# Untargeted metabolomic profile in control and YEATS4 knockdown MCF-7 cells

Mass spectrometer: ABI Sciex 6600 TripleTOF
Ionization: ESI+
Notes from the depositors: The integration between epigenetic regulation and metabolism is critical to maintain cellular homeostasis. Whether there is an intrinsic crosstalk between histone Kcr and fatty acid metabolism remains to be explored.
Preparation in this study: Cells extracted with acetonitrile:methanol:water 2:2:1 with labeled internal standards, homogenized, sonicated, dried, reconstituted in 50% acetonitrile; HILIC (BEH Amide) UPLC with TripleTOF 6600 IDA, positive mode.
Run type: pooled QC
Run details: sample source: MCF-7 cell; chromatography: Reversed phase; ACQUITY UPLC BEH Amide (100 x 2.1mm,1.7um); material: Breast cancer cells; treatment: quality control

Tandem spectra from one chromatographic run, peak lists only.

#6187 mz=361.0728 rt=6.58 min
215.1191   100.0
70.0690   73.0
112.0875   73.0
136.0654   73.0
170.0345   73.0
122.0745   54.8
127.0907   54.8
158.0963   54.8
60.0468   36.5
84.0817   36.5
86.1002   36.5
100.0515   36.5
102.0604   36.5
113.0717   36.5

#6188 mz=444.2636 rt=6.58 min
129.1060   100.0
200.1461   24.4
244.1686   7.9
311.1847   7.9
70.0655   5.9
84.0869   5.9
329.2064   5.9
116.0742   4.0
183.0778   4.0
216.1468   4.0
219.0907   4.0
230.1628   4.0
242.1984   4.0
355.1754   4.0

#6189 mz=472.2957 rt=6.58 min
129.1060   100.0
262.1506   67.0
183.1539   51.3
226.1296   34.4
375.2359   31.8
244.1357   31.7
147.1188   18.2
326.1891   18.2
211.1491   14.6
70.0643   10.9
454.2809   10.9
84.0791   7.3
209.0956   7.3
216.1386   7.3

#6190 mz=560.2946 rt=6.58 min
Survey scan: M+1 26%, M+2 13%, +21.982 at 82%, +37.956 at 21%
413.2245   100.0
348.0839   80.0
472.2935   80.0
129.1076   60.0
136.0654   60.0
385.2300   60.0
262.1438   40.0
314.1544   40.0
358.1613   40.0
368.1884   40.0
71.0678   20.0
109.9242   20.0
147.1137   20.0
178.9972   20.0

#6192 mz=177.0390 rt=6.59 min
71.0713   100.0
70.0690   78.3
85.0406   44.3
114.0796   20.8
74.0291   12.5
134.1021   12.5
55.0197   8.3
58.0340   8.3
88.0423   8.3
116.0727   8.3
41.0388   4.2
43.0240   4.2
70.8819   4.2
80.0500   4.2

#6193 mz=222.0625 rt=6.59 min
98.9776   100.0
43.0185   8.6
60.0435   5.7
70.0655   5.7
87.0456   5.7
88.0225   5.7
114.0766   5.7
120.0812   5.7

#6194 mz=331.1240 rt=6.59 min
226.0768   100.0
331.1241   84.8
128.0352   70.2
286.1021   43.3
149.0702   23.7
138.0563   20.5
98.9860   19.2
244.0896   16.4
269.1136   16.4
287.1347   16.4
144.0682   13.1
202.0454   13.1
257.1122   13.1
313.0842   13.1

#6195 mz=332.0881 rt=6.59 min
136.0638   100.0
81.0338   37.2
70.0655   3.2
226.0747   3.2

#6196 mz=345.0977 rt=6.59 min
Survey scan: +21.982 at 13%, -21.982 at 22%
310.0553   100.0
199.0145   88.6
345.0986   88.3
136.0654   46.7
328.0650   40.1
81.0351   34.6
70.0678   27.7
155.0855   27.7
253.0317   27.7
283.0462   27.7
300.0677   27.7
216.0456   20.8
226.0789   20.8
249.0482   20.8

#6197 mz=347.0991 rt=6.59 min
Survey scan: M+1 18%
70.0643   100.0
310.0677   80.0
347.0987   60.0
84.0830   40.0
98.9846   40.0
115.0393   40.0
122.0699   40.0
130.0547   40.0
136.0687   40.0
184.1213   40.0
198.0778   40.0
199.0164   40.0
201.0179   40.0
226.0725   40.0

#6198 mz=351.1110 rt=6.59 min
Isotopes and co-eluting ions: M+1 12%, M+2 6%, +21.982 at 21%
119.0317   100.0
76.0230   67.0
179.0517   59.8
162.0256   57.5
84.0469   31.2
205.0329   26.9
204.0520   26.8
177.0359   25.7
222.0609   25.2
144.0126   17.6
130.0515   11.9
116.0212   10.6
187.0582   10.3
170.0345   9.5

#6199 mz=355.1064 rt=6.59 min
124.0122   100.0
209.0285   96.0
130.0531   62.6
119.0271   47.8
84.0495   46.5
163.0433   37.2
191.0154   27.9
226.0535   27.9
263.0434   27.9
76.0475   18.6
99.0559   18.6
116.0742   18.6
123.0282   18.6
145.0719   18.6

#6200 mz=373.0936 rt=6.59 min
129.1060   100.0
84.0830   23.5
244.0457   11.4
70.0667   10.0
328.0701   9.2
240.1425   8.0
116.0727   5.4
101.1100   5.3
175.1225   5.1
373.0938   4.4
155.0820   4.0
198.1312   4.0
210.1272   3.2
258.1544   3.2

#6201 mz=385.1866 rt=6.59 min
70.0678   100.0
134.0305   99.5
136.0687   74.4
298.1136   43.9
116.0742   26.2
129.1044   26.0
270.1129   25.3
88.0238   17.1
155.0820   17.1
198.1312   12.8
252.1004   12.8
280.0937   12.8
367.1402   12.8
84.0791   8.5

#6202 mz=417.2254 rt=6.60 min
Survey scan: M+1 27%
417.2252   100.0
175.1263   40.0
70.0678   16.3
102.0576   16.3
134.0321   13.0
269.1344   13.0
158.0963   9.8
287.1490   9.8
84.0495   6.5
114.0556   6.5
136.0671   6.5
141.1030   6.5
154.0669   6.5
169.0993   6.5

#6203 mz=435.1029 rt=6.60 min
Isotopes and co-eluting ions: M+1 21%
435.1015   100.0
417.2281   22.6
348.0734   17.0
175.1225   11.3
252.1361   11.3
330.0458   11.3
55.0249   5.7
126.0378   5.7
169.0792   5.7
194.1006   5.7
201.1275   5.7
280.1125   5.7
286.1616   5.7
294.0366   5.7

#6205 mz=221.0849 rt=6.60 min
60.0446   100.0
88.0397   60.0
151.8664   60.0
189.1032   40.0
204.1304   40.0
207.8883   40.0
42.0324   20.0
62.9284   20.0
70.0690   20.0
74.0243   20.0
81.0376   20.0
91.0316   20.0
99.0084   20.0
112.8506   20.0

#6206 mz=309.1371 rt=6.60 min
76.0230   100.0
84.0457   42.4
126.0567   34.5
144.0700   27.9
77.0250   22.6
85.0497   22.0
162.0257   21.1
130.0515   19.2
138.0580   16.8
116.0182   15.4
163.0344   15.1
117.0225   10.0
143.0361   9.7
145.0195   8.7

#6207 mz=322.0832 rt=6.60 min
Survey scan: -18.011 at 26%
84.0444   100.0
76.0242   27.4
130.0515   18.5
162.0275   18.5
126.0583   13.9
163.0272   13.9
181.0677   13.9
259.0472   13.9
44.0496   9.3
77.0250   9.3
116.0243   9.3
117.0179   9.3
138.0580   9.3
144.0649   9.3

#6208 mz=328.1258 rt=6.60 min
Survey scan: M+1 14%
70.0655   100.0
110.0732   26.3
199.0721   17.5
283.1054   17.5
116.0742   14.0
156.0813   14.0
185.1029   14.0
310.0579   14.0
155.0506   10.5
191.0485   10.5
231.1148   10.5
266.0860   10.5
311.0907   10.5
84.0482   7.0

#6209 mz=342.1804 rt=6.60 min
70.0667   100.0
110.0702   26.7
116.0712   20.0
199.1256   20.0
227.1198   20.0
245.1359   20.0
84.0482   13.3
153.0742   13.3
328.1186   13.3
71.0678   6.7
71.9913   6.7
97.0326   6.7
98.0570   6.7
98.9846   6.7

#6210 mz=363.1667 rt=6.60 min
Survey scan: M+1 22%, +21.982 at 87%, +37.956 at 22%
102.0562   100.0
217.0839   81.0
187.0775   64.0
129.0710   61.9
84.0470   53.9
101.0719   48.6
159.0821   32.0
199.0740   32.0
258.1183   32.0
106.0543   24.0
116.0379   24.0
141.0696   24.0
274.1073   24.0
44.0514   16.0

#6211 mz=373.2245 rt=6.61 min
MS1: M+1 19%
129.1061   100.0
84.0830   29.6
70.0667   15.2
244.0436   8.3
116.0772   5.9
240.1491   5.9
210.1293   4.7
276.1657   4.7
102.0590   3.5
171.9974   3.5
175.1245   3.5
181.1018   3.5
216.1449   3.5
244.1753   3.5

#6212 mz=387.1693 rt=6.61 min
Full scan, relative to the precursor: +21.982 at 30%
184.0775   100.0
86.0989   10.6
125.0049   8.5
129.1077   6.2
346.0575   4.2
70.0690   3.1
136.0671   3.1

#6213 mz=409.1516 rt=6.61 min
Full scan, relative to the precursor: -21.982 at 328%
226.0832   100.0
146.9877   87.5
86.0963   48.4
184.0794   48.4
368.0376   48.4
125.0033   19.4
346.0366   19.4
409.1552   19.4
60.0468   9.7
70.0655   9.7
84.0457   9.7
105.9631   9.7
163.0739   9.7
169.1780   9.7

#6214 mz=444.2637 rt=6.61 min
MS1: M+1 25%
129.1045   100.0
200.1423   16.2
216.1428   16.2
329.2090   12.2
444.2693   12.2
183.0817   8.1
226.0748   8.1
230.1608   8.1
244.1731   8.1
269.1691   8.1
311.1997   8.1
346.0471   8.1
347.2036   8.1
44.0486   4.0

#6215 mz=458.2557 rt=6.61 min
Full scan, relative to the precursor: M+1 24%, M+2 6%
458.2556   100.0
197.1099   15.6
343.1825   13.3
361.1893   10.3
116.0757   6.9
440.2469   6.4
70.0655   3.4
172.1135   2.6
112.0950   2.4
115.0891   2.4
169.0628   2.4
255.1510   2.4
315.1841   2.4
130.0531   1.9

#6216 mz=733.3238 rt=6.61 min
635.3451   100.0
733.3329   65.4
458.2526   49.8
343.1851   7.8
72.0808   5.2
116.0757   5.2
184.0813   5.2
197.1198   5.2
308.1529   5.2
617.3270   5.2

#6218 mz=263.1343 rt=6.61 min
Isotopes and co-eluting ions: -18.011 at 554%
84.0817   100.0
129.1109   16.4
130.0884   16.4
182.0828   16.4
245.0611   16.4
60.0468   8.2
70.0679   8.2
74.0182   8.2
83.0617   8.2
102.0789   8.2
116.0121   8.2
117.0742   8.2
124.0311   8.2
131.0648   8.2

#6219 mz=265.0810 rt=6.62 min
122.0746   100.0
144.0531   26.5
81.0465   12.7
223.9813   8.4
84.0843   6.1
196.9698   6.1
42.0351   3.0
54.0318   3.0
70.0690   3.0
80.0500   3.0
126.0394   3.0

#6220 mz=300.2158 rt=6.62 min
70.0679   100.0
241.1651   61.0
98.0959   22.4
122.0715   22.4
203.1176   22.4
112.0950   14.9
116.0712   14.9
46.0635   7.5
81.0465   7.5
83.0924   7.5
96.0481   7.5
97.0645   7.5
106.9332   7.5
109.1080   7.5

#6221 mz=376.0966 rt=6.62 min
151.0553   100.0
255.0478   100.0
86.1028   66.7
112.0890   66.7
123.0563   66.7
164.1002   66.7
201.1296   66.7
245.0831   66.7
273.0566   66.7
60.0468   33.3
70.0679   33.3
84.0508   33.3
88.0199   33.3
91.9659   33.3

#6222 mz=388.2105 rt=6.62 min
388.2094   100.0
255.1174   89.8
175.1245   66.8
197.1099   61.9
129.0582   61.2
184.0756   54.6
185.0818   45.5
70.0679   35.5
289.1769   35.5
87.0587   28.4
111.0484   28.4
115.0906   28.4
158.0981   28.4
100.0417   21.3

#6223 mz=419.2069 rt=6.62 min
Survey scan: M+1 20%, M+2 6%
419.2027   100.0
175.1226   70.8
401.1949   37.0
158.0963   32.9
273.1356   21.7
70.0679   13.0
227.0775   13.0
71.0880   10.4
112.0905   10.4
122.0746   10.4
88.0423   7.8
115.0921   7.8
116.0742   7.8
149.0274   7.8

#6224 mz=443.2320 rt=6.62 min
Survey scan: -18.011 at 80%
419.2142   100.0
199.1177   77.1
227.1092   77.1
70.0679   57.8
217.1253   57.8
328.1619   57.8
430.8730   57.8
175.1282   38.5
383.0458   38.5
429.8818   38.5
71.0856   19.3
86.0585   19.3
88.8605   19.3
116.0697   19.3

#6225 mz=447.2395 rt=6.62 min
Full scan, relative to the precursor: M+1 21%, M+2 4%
447.2394   100.0
175.1226   16.8
287.1515   8.7
332.1710   8.2
269.1322   7.5
429.2206   4.7
158.0963   4.3
255.1061   4.1
102.0562   3.8
403.2101   3.1
116.0742   2.7
112.0875   2.7
70.0690   2.3
126.0567   2.3

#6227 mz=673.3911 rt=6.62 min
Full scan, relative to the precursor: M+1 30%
673.3837   100.0
649.1496   20.7
514.0844   11.0
366.0479   7.3
560.2912   7.3
568.3403   7.3
165.8204   3.7
230.1181   3.7
244.1270   3.7
256.2410   3.7
301.1717   3.7
330.0919   3.7
368.9818   3.7
400.0163   3.7

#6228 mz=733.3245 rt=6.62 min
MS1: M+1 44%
635.3451   100.0
733.3329   80.4
673.3946   9.1
184.0756   6.1
673.8250   6.1
70.0596   3.1
169.1359   3.1
222.8134   3.1
231.1233   3.1
271.1788   3.1
316.8430   3.1
433.0082   3.1
439.8371   3.1
452.5304   3.1

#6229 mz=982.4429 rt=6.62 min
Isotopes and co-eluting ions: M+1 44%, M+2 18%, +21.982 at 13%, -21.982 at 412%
982.4391   100.0
635.3274   7.1
691.3276   5.0
733.3748   4.5
675.1134   1.8
822.7640   1.8
953.2688   1.8
96.9205   0.9
175.1208   0.9
257.7775   0.9
318.0774   0.9
363.1069   0.9
384.1854   0.9
456.1731   0.9

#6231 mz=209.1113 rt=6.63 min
194.1534   100.0
77.9651   50.0
80.0550   50.0
82.0324   50.0
84.0843   50.0
86.0949   50.0
94.9561   50.0
110.0642   50.0
122.0729   50.0
135.0754   50.0
149.0633   50.0
152.1314   50.0
163.0612   50.0
166.1389   50.0

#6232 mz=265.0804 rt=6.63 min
122.0760   100.0
144.0496   30.4
223.9853   12.3
81.0451   8.3
80.0512   6.7
196.9677   6.7
70.0702   5.0
72.0807   3.3
84.0855   3.3
86.0988   3.3
88.0449   3.3

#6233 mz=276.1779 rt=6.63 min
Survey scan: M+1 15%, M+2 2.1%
70.0666   100.0
60.0576   31.1
112.0874   30.9
175.1225   30.6
84.0456   18.9
115.0905   11.9
44.0505   9.6
158.0997   9.2
276.1748   7.1
259.1487   6.5
74.0629   5.0
97.0782   4.0
116.0787   4.0
122.0760   4.0

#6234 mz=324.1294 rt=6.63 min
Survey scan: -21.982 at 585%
131.0566   100.0
178.0414   86.0
130.0546   85.7
177.0358   83.2
182.0675   30.4
289.0835   30.4
70.0666   22.8
76.0389   22.8
84.0456   22.8
85.0484   22.8
132.0528   22.8
149.0358   22.8
175.1262   22.8
186.0466   22.8

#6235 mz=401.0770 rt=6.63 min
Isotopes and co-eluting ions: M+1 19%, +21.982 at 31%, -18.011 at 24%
155.0190   100.0
98.9859   30.7
291.0078   16.2
173.0272   12.2
211.0407   12.2
229.0489   12.2
234.9849   12.2
272.0749   12.2
136.0686   8.1
195.0120   8.1
255.1508   8.1
304.1665   8.1
342.9297   8.1
364.8762   8.1

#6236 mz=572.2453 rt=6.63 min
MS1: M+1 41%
163.0648   100.0
295.1146   52.0
570.5868   14.7
87.0429   7.3
129.1124   7.3
141.0729   7.3
155.0120   7.3
204.0659   7.3
211.1612   7.3
220.9543   7.3
223.1469   7.3
249.1368   7.3
275.0549   7.3
292.0588   7.3

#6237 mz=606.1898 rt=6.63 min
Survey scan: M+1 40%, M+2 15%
606.1860   100.0
171.0898   16.8
163.0665   11.2
347.1169   11.2
436.1015   11.2
123.0562   5.6
135.1113   5.6
169.0645   5.6
209.0731   5.6
237.9044   5.6
258.0797   5.6
295.1291   5.6
330.1376   5.6
347.8084   5.6

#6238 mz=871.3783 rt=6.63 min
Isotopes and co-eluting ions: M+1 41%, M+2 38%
871.3792   100.0
606.1964   14.8
171.0806   4.9
265.2840   4.9
361.0821   4.9
373.6774   4.9
391.1887   4.9
723.3875   4.9
738.1201   4.9
817.4909   4.9
849.4610   4.9
867.2604   4.9
868.7179   4.9
620.2211   4.2

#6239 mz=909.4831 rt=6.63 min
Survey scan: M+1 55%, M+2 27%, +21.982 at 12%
909.4805   100.0
871.3792   5.7
871.1635   3.8
98.9971   1.9
342.2040   1.9
367.2100   1.9
456.1967   1.9
560.0811   1.9
699.3985   1.9
722.3370   1.9
756.0586   1.9
830.8696   1.9
870.9229   1.9
871.5161   1.9

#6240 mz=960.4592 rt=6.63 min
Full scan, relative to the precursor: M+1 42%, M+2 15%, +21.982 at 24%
507.2875   100.0
657.2701   26.5
960.4714   26.4
304.1959   22.2
669.3447   16.6
204.0941   12.8
366.1470   8.2
292.1141   8.1
909.4805   4.2
187.1139   3.6
454.1638   3.2

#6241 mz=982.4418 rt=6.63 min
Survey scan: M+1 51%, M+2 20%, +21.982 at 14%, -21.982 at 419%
982.4426   100.0
507.2875   17.6
960.4714   7.0
691.3307   6.2
657.2629   6.0
669.3265   4.8
304.2008   3.7
204.0961   2.2
366.1524   2.2
675.1347   1.5
969.6090   1.5
979.4143   1.5
134.9905   0.7
140.0814   0.7

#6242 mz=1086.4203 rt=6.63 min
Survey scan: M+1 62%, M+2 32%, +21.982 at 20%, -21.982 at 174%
982.4338   100.0
990.4230   20.0
691.3529   8.0
982.8347   8.0
48.8986   4.0
72.9556   4.0
302.8077   4.0
306.0911   4.0
332.1707   4.0
430.0154   4.0
456.8783   4.0
468.9366   4.0
621.1769   4.0
626.6918   4.0

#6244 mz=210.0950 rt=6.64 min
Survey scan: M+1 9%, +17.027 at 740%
59.0490   100.0
110.0775   100.0
73.0324   66.7
88.0844   66.7
151.8611   66.7
53.0047   33.3
64.9318   33.3
70.0690   33.3
80.0651   33.3
83.0705   33.3
87.0534   33.3
122.0512   33.3
146.0842   33.3
147.0659   33.3

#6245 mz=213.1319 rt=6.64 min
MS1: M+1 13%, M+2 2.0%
70.0666   100.0
116.0756   8.1

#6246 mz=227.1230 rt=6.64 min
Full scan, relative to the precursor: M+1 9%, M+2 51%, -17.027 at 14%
110.0745   100.0
156.0829   11.1
95.0630   8.3
122.0745   7.8
164.0857   4.3
83.0616   4.1
93.0459   3.8
70.0666   3.6

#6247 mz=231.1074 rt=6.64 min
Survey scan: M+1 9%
70.0678   100.0

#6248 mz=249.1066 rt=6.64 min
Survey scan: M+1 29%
70.0666   100.0
84.0456   8.2
120.0688   8.2
112.0398   6.2
56.0513   4.1
68.0544   4.1
74.0629   4.1
102.0618   4.1
116.0211   4.1
130.0562   4.1
140.0748   4.1
186.0849   4.1
232.0727   4.1

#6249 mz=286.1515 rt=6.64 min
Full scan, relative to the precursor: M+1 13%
70.0666   100.0
189.0934   89.9
86.0649   20.5
83.0641   8.2
110.0716   8.2
129.0724   8.2
40.9596   4.1
43.0562   4.1
57.0532   4.1
61.0902   4.1
68.9220   4.1
69.0621   4.1
81.0755   4.1
111.0735   4.1

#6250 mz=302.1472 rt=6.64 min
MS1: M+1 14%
70.0666   100.0
127.0891   25.6
141.1062   15.6
155.0872   7.2
84.0482   5.4
130.0530   5.4
169.0992   5.4
189.0934   5.4
245.1313   5.4
70.9931   3.6
116.0741   3.6
154.0755   3.6
199.1155   3.6
231.1082   3.6

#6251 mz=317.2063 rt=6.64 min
70.0678   100.0
147.0881   89.7
115.0890   79.8
46.0673   63.9
158.0944   63.9
175.1243   63.9
116.0726   47.9
127.0938   47.9
141.1046   47.9
229.1340   47.9
317.2080   47.9
71.0512   31.9
112.0874   31.9
119.0884   31.9

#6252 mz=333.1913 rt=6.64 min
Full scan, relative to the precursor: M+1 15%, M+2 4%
129.1044   100.0
84.0830   85.3
130.0883   56.6
204.1402   56.5
147.1205   35.4
102.0589   28.0
186.1271   19.5
112.0398   19.3
60.0435   13.1
187.1100   13.0
333.1909   13.0
101.1099   12.5
297.1630   11.0
136.0686   10.8

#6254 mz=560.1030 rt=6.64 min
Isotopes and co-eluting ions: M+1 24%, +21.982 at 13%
136.0670   100.0
348.0811   68.6
428.0505   30.5
232.0920   6.5
524.0801   5.5
529.3407   4.4
97.0325   3.3
119.0424   3.3
444.1237   3.3
542.0980   3.3

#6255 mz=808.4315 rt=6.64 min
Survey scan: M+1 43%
808.4269   100.0
136.0654   5.3
348.0863   2.8
428.0476   1.7
279.1183   1.1
349.2699   1.1
558.2899   1.1
791.4032   1.1
805.9673   1.1
59.9390   0.6
141.9271   0.6
142.8847   0.6
145.1650   0.6
155.0837   0.6

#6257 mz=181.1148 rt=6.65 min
98.9775   100.0
54.9853   10.9
71.9531   4.6
97.0007   3.5

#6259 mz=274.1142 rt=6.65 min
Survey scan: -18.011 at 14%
169.0645   100.0
171.0824   67.4
199.0758   54.9
125.0755   37.9
99.0572   25.5
153.0671   19.7
84.0494   19.1
145.0651   13.0
181.0694   13.0
70.0666   9.7
72.0819   9.7
105.0723   9.7
123.0593   9.7
136.0424   9.7

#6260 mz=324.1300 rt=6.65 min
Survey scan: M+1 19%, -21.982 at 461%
177.0358   100.0
178.0394   91.5
130.0546   62.5
131.0566   52.9
232.0513   24.7
76.0425   18.5
92.0184   18.5
186.0350   18.5
195.0787   18.5
289.0858   18.5
324.1286   18.5
46.0644   12.4
84.0469   12.4
85.0471   12.4

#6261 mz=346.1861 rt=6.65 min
98.9859   100.0
175.1243   64.0
70.0690   38.4
102.0561   38.4
311.0655   38.4
346.1905   38.4
57.0691   25.6
71.0677   25.6
81.0363   25.6
115.0860   25.6
116.0756   25.6
118.0859   25.6
120.0472   25.6
136.0637   25.6

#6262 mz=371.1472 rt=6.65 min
129.0564   100.0
101.0647   49.0
70.0666   36.7
136.0637   36.7
194.9727   36.7
71.0879   24.5
111.0468   24.5
268.9936   24.5
274.1372   24.5
346.0990   24.5
72.0855   12.2
84.0482   12.2
98.9873   12.2
126.0629   12.2

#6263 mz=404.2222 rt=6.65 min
254.1640   100.0
386.2151   74.0
106.0527   55.5
175.1280   55.5
236.1432   55.5
70.0666   37.0
84.0829   37.0
130.0915   37.0
188.1225   37.0
200.1261   37.0
229.1255   37.0
294.6777   37.0
330.0737   37.0
346.0598   37.0

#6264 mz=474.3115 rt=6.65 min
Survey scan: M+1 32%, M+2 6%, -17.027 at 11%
474.3111   100.0
129.1043   15.6
189.1687   4.9
230.1605   3.9
323.1805   3.1
400.7441   3.1
143.1200   2.4
245.1246   2.4
60.0827   1.6
70.0666   1.6
84.0817   1.6
116.0756   1.6
130.0915   1.6
171.1173   1.6

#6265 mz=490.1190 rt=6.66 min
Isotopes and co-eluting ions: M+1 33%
474.2958   100.0
184.0792   46.5
129.1155   15.1
264.0539   15.1
341.1960   15.1
371.0170   15.1
42.0232   7.6
86.8817   7.6
143.1284   7.6
147.8355   7.6
149.9947   7.6
156.0320   7.6
166.1570   7.6
168.1229   7.6

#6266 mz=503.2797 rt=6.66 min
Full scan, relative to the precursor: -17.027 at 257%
503.2754   100.0
175.1261   11.2
245.1400   7.4
300.1649   7.4
485.2172   7.4
490.2981   7.4
494.2269   7.4
48.0016   3.7
70.0537   3.7
86.0949   3.7
119.0791   3.7
120.0149   3.7
147.0676   3.7
187.1254   3.7

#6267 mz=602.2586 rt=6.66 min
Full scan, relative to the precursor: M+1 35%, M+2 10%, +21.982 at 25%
602.2512   100.0
327.1338   83.7
456.1696   19.2
258.1181   18.6
585.2253   14.8
503.2754   11.8
584.2432   11.8
213.1016   8.9
344.1721   8.9
345.1401   8.9
408.2399   8.9
399.2573   5.9
404.2318   5.9
101.0689   3.0

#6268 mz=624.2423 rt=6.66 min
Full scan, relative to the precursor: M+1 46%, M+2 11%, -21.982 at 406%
624.2384   100.0
602.2581   24.0
327.1287   14.4
478.1570   9.6
502.9601   9.6
584.2363   9.6
80.0298   4.8
86.1027   4.8
118.0920   4.8
120.0041   4.8
139.0669   4.8
154.1662   4.8
182.1774   4.8
212.9642   4.8

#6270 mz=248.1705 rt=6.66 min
84.0829   100.0
130.0899   52.0
147.1187   21.1
74.0665   15.8
129.1123   15.8
87.0586   10.5
124.0450   10.5
136.0653   10.5
150.0257   10.5
43.0166   5.3
45.0457   5.3
56.0523   5.3
69.0305   5.3
70.0301   5.3

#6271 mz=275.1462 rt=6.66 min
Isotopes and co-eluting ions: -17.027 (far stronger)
70.0690   100.0
112.0904   49.9
175.1280   49.9
84.0842   39.9
97.0796   29.9
100.0416   29.9
115.0905   29.9
116.0756   29.9
158.1032   29.9
60.0565   20.0
71.0523   20.0
88.0805   20.0
98.0972   20.0
114.1081   20.0

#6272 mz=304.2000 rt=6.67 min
84.0469   100.0
129.0117   100.0
211.0305   100.0
130.0514   75.0
156.0741   75.0
165.0141   75.0
70.0643   50.0
88.0396   50.0
101.0195   50.0
113.0656   50.0
125.0016   50.0
127.0875   50.0
128.0383   50.0
169.0663   50.0

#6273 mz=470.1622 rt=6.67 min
213.1303   100.0
295.1049   31.7
129.1059   21.1
337.1996   13.8
355.2096   9.2
70.0690   6.9
208.0664   6.9
323.0971   6.9
386.1239   6.9
84.0817   4.6
101.0746   4.6
116.0726   4.6
170.0325   4.6
176.0685   4.6

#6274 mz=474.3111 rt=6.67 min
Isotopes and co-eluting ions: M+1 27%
474.3111   100.0
129.1059   19.8
230.1584   8.7
189.1707   6.4
323.1931   4.4
70.0666   3.5
84.0855   3.5
171.1173   3.5
116.0741   2.6
130.0899   2.6
143.1233   2.6
212.1569   2.6
213.1324   2.6
244.1750   2.6

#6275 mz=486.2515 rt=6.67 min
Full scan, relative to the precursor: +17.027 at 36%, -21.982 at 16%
486.2517   100.0
474.3142   44.5
272.1838   13.5
371.1876   13.5
255.1530   10.8
258.1181   10.8
389.1898   10.8
116.0741   8.1
215.0715   8.1
100.0444   5.4
212.1159   5.4
217.0857   5.4
230.1626   5.4
237.1225   5.4

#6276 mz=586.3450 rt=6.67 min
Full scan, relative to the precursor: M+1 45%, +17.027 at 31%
586.3375   100.0
180.0912   27.1
486.2486   21.7
86.0988   16.3
369.1839   16.3
386.2592   16.3
457.2929   16.3
298.1547   10.9
302.1452   10.9
532.1022   10.9
70.0666   5.4
84.0469   5.4
112.0651   5.4
162.0827   5.4

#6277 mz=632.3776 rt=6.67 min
632.3793   100.0
407.2523   37.3
586.3511   27.9
306.1501   18.6
324.1260   18.6
330.0864   18.6
398.3087   18.6
209.0853   9.3
212.0955   9.3
213.1406   9.3
225.0951   9.3
235.0947   9.3
264.1727   9.3
278.2807   9.3

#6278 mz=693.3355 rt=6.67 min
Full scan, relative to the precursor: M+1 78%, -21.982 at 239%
693.3348   100.0
376.1700   14.8
386.0218   9.8
614.3549   9.8
632.3970   9.8
44.0383   4.9
99.9896   4.9
108.0009   4.9
118.0660   4.9
123.0546   4.9
257.7299   4.9
287.0893   4.9
373.9952   4.9
386.1819   4.9

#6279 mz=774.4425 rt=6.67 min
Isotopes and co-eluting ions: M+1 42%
693.3385   100.0
86.0988   15.6
125.1116   15.6
143.1200   15.6
193.0817   15.6
244.7441   15.6
264.1978   15.6
387.1934   15.6
441.7397   15.6
472.5162   15.6
490.1954   15.6
522.7072   15.6
530.2722   15.6
561.5987   15.6

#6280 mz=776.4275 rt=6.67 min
776.4311   100.0
774.4509   27.5
774.9203   18.3
42.9466   9.2
46.0100   9.2
69.9102   9.2
106.0527   9.2
209.9682   9.2
230.1072   9.2
307.2478   9.2
323.0819   9.2
363.3582   9.2
413.3700   9.2
430.0591   9.2

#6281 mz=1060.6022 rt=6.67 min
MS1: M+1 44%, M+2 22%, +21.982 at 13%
1060.5979   100.0
775.9417   4.1
776.4507   4.1
970.1296   4.1
1057.3234   4.1
145.1887   2.1
271.9196   2.1
313.0616   2.1
361.3705   2.1
372.3365   2.1
396.3114   2.1
397.9834   2.1
414.6797   2.1
438.0758   2.1

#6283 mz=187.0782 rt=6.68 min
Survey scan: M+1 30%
68.0521   100.0
84.0495   100.0
98.9845   100.0
70.0655   50.0
97.0409   50.0
102.0107   50.0
112.0815   50.0
116.0756   50.0
124.0231   50.0
127.9477   50.0
129.0804   50.0
130.0515   50.0
159.0501   50.0
40.9614   42.8

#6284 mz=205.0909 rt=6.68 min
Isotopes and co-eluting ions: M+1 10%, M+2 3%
84.0456   100.0
130.0531   20.7
102.0547   15.7
68.0498   3.1
114.0586   3.1

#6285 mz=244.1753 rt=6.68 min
84.0830   100.0
116.0741   7.2
56.0503   4.1
70.0666   4.1
185.0951   3.1

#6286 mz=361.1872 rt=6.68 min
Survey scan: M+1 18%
129.1060   100.0
84.0830   91.9
130.0883   72.7
147.1154   70.4
88.0409   38.6
262.1483   36.9
226.1232   34.1
72.0462   12.8
100.0444   12.8
244.1400   12.8
209.0955   10.2
70.0290   7.7
101.1085   7.7
134.0614   7.7

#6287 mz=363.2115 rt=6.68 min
88.0409   100.0
84.0843   60.0
147.1171   60.0
56.0513   40.0
70.0702   40.0
86.1001   40.0
115.0905   40.0
129.1060   40.0
130.0915   40.0
189.0934   40.0
209.1016   40.0
213.1489   40.0
226.1274   40.0
259.1488   40.0

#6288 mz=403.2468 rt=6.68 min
175.1225   100.0
403.2493   86.3
102.0547   26.7
155.0837   26.7
194.0986   26.7
227.1112   26.7
269.1320   26.7
287.1441   26.7
70.0713   13.3
72.0557   13.3
96.0797   13.3
112.0696   13.3
129.1124   13.3
159.9411   13.3
